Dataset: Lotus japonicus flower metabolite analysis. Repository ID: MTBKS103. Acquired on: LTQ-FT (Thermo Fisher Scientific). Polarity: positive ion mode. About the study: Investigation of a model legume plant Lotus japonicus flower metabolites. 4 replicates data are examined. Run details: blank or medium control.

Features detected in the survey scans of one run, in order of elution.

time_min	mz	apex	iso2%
25.33	271.187	1.2e4	-
25.35	239.150	1.2e4	-
25.42	207.158	3.7e4	-
25.42	285.211	5.2e3	-
25.44	240.182	2.1e4	-
25.44	239.147	9.2e3	-
25.50	324.206	6.5e3	-
25.51	271.187	1.2e4	-
25.56	346.231	2.0e3	-
25.58	207.158	4.1e4	-
25.58	328.203	2.9e4	-
25.59	327.202	5.9e4	-
25.59	372.259	1.2e5	-
25.61	344.228	1.4e5	-
25.61	349.183	1.4e4	-
25.62	240.181	1.3e4	-
25.65	328.204	2.2e4	-
25.74	329.238	6.8e3	-
25.76	207.161	4.3e4	-
25.83	328.207	3.2e4	-
25.85	256.177	1.9e4	-
25.85	392.288	2.3e3	-
25.88	324.206	6.1e3	-
25.89	240.180	1.7e4	-
25.94	305.158	2.9e3	-
25.95	294.259	2.2e3	-
26.04	207.161	3.7e4	-
26.06	372.251	5.5e4	-
26.08	240.182	2.1e4	-
26.08	436.342	4.2e3	-
26.13	344.222	1.7e3	-
26.16	271.188	1.3e4	-
26.18	294.259	2.2e3	-
26.33	283.175	2.5e3	-
26.36	271.187	1.6e4	-
26.38	324.208	4.7e3	-
26.43	253.220	3.6e3	-
26.47	207.159	3.4e4	-
26.47	240.181	1.9e4	-
26.49	329.236	5.2e3	-
